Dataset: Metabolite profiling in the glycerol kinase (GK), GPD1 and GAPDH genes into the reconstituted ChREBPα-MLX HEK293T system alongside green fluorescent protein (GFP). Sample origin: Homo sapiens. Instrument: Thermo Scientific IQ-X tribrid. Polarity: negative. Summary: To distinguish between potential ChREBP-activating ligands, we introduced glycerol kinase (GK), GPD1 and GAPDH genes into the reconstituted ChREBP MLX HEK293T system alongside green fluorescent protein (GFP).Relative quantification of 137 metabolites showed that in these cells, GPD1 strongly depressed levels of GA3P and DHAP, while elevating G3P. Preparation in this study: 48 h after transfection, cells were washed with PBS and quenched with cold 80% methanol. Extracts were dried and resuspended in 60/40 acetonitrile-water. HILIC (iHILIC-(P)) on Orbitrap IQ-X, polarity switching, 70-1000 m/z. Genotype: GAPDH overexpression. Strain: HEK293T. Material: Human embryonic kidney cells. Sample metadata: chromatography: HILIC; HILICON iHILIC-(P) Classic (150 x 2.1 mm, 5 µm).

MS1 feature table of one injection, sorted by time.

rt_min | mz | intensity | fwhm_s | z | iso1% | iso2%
2.35 | 116.900 | 1.4e4 | 32 | - | - | -
2.38 | 270.812 | 5.8e4 | 75 | - | - | -
2.38 | 170.997 | 2.0e4 | 36 | - | - | -
2.38 | 116.035 | 2.0e4 | 68 | - | - | -
2.38 | 103.999 | 1.4e4 | 33 | - | - | -
2.38 | 88.004 | 1.3e4 | 46 | - | - | -
2.38 | 109.041 | 1.2e4 | 63 | - | - | -
2.40 | 133.087 | 1.6e4 | 13 | - | - | -
2.40 | 113.036 | 1.4e4 | 65 | - | - | -
2.43 | 98.025 | 1.7e5 | 53 | - | - | -
2.43 | 135.050 | 2.2e4 | 22 | - | - | -
2.43 | 110.978 | 1.4e4 | 13 | - | - | -
2.46 | 339.088 | 1.8e4 | 22 | - | - | -
2.48 | 144.012 | 1.6e5 | 14 | - | - | -
2.48 | 82.954 | 3.3e4 | 9 | - | - | -
2.48 | 155.002 | 1.5e4 | 17 | - | - | -
2.51 | 72.993 | 4.0e4 | 14 | - | - | -
2.51 | 149.035 | 1.4e4 | 13 | - | - | -
2.51 | 162.026 | 1.4e4 | 17 | - | - | -
2.54 | 185.045 | 5.0e4 | 8 | - | - | -
2.54 | 385.074 | 1.2e4 | 14 | - | - | -
2.59 | 163.061 | 2.9e4 | 44 | - | - | -
2.59 | 179.035 | 2.6e4 | 23 | - | - | -
2.59 | 102.020 | 2.1e4 | 31 | - | - | -
2.59 | 88.012 | 2.0e4 | 19 | - | - | -
2.59 | 192.038 | 1.5e4 | 17 | - | - | -
2.59 | 162.029 | 1.3e4 | 14 | - | - | -
2.59 | 87.010 | 1.3e4 | 19 | - | - | -
2.59 | 195.033 | 1.2e4 | 22 | - | - | -
2.59 | 192.041 | 1.2e4 | 16 | - | - | -
2.59 | 257.078 | 1.2e4 | 14 | - | - | -
2.59 | 87.011 | 1.2e4 | 27 | - | - | -
2.61 | 143.071 | 1.7e5 | 20 | - | - | -
2.61 | 85.029 | 1.5e5 | 5 | - | - | -
2.61 | 133.050 | 1.3e5 | 22 | 1 | 8 | -
2.61 | 241.083 | 5.8e4 | 14 | 1 | 9 | -
2.61 | 229.071 | 3.1e4 | 8 | - | - | -
2.61 | 96.977 | 3.0e4 | 28 | - | - | -
2.61 | 411.144 | 2.3e4 | 22 | 1 | 19 | -
2.61 | 277.059 | 2.0e4 | 14 | - | - | -
2.64 | 125.036 | 5.0e4 | 16 | - | - | -
2.64 | 187.109 | 1.9e4 | 27 | - | - | -
2.72 | 357.061 | 1.1e5 | 9 | 1 | 19 | -
2.72 | 178.027 | 1.1e5 | 9 | 2 | 22 | -
2.72 | 163.097 | 2.3e4 | 12 | - | - | -
2.72 | 229.144 | 1.6e4 | 17 | - | - | -
2.72 | 314.172 | 1.3e4 | 19 | - | - | -
2.74 | 120.996 | 5.4e4 | 20 | - | - | -
2.74 | 207.087 | 3.6e4 | 17 | - | - | -
2.74 | 217.119 | 2.4e4 | 17 | - | - | -
2.77 | 144.030 | 1.6e5 | 19 | 1 | 6 | -
2.77 | 215.067 | 1.0e5 | 20 | 1 | 9 | -
2.77 | 201.088 | 6.7e4 | 16 | 1 | 10 | -
2.77 | 191.092 | 2.3e4 | 19 | - | - | -
2.77 | 272.125 | 2.3e4 | 16 | - | - | -
2.77 | 172.098 | 1.6e4 | 14 | - | - | -
2.77 | 202.072 | 1.6e4 | 20 | - | - | -
2.77 | 363.141 | 1.5e4 | 9 | - | - | -
2.77 | 193.072 | 1.2e4 | 26 | - | - | -
2.80 | 71.014 | 6.1e4 | 8 | - | - | -
2.80 | 186.077 | 5.5e4 | 15 | 1 | 10 | -
2.80 | 148.007 | 4.7e4 | 12 | - | - | -
2.80 | 100.004 | 4.6e4 | 30 | - | - | -
2.80 | 254.080 | 3.1e4 | 11 | - | - | -
2.80 | 231.044 | 1.3e4 | 19 | - | - | -
2.80 | 256.077 | 1.2e4 | 9 | - | - | -
2.80 | 258.146 | 1.1e4 | 12 | - | - | -
2.82 | 437.214 | 1.6e5 | 11 | 1 | 23 | 4
2.82 | 132.012 | 1.4e5 | 20 | - | - | -
2.82 | 218.108 | 9.1e4 | 11 | - | - | -
2.82 | 146.082 | 7.8e4 | 12 | 1 | 9 | -
2.82 | 147.066 | 4.7e4 | 14 | - | - | -
2.82 | 218.115 | 4.6e4 | 14 | - | - | -
2.82 | 171.077 | 3.1e4 | 20 | - | - | -
2.82 | 88.042 | 3.0e4 | 9 | - | - | -
2.82 | 168.070 | 2.5e4 | 6 | - | - | -
2.82 | 180.033 | 2.3e4 | 20 | - | - | -
2.82 | 244.100 | 1.8e4 | 19 | - | - | -
2.82 | 459.196 | 1.5e4 | 11 | - | - | -
2.82 | 166.021 | 1.4e4 | 12 | - | - | -
2.82 | 318.028 | 1.3e4 | 17 | - | - | -
2.85 | 150.056 | 1.8e5 | 8 | 1 | 7 | -
2.85 | 345.126 | 4.5e4 | 8 | 1 | 16 | -
2.85 | 166.051 | 4.5e4 | 23 | - | - | -
2.85 | 256.059 | 4.2e4 | 19 | 1 | 10 | -
2.85 | 395.163 | 3.9e4 | 9 | 1 | 20 | -
2.85 | 240.085 | 3.4e4 | 20 | 1 | 12 | -
2.85 | 219.102 | 2.7e4 | 15 | - | - | -
2.85 | 96.977 | 2.5e4 | 15 | - | - | -
2.85 | 152.071 | 2.4e4 | 9 | - | - | -
2.85 | 138.056 | 1.7e4 | 9 | - | - | -
2.85 | 475.169 | 1.5e4 | 11 | - | - | -
2.85 | 122.061 | 1.4e4 | 9 | - | - | -
2.85 | 180.041 | 1.4e4 | 12 | - | - | -
2.85 | 344.130 | 1.2e4 | 6 | - | - | -
2.87 | 445.199 | 4.3e4 | 14 | 1 | 21 | -
2.87 | 409.128 | 2.7e4 | 15 | 1 | 19 | -
2.87 | 468.198 | 2.4e4 | 22 | 1 | 27 | -
2.87 | 303.081 | 1.8e4 | 26 | - | - | -
2.87 | 319.054 | 1.8e4 | 23 | - | - | -
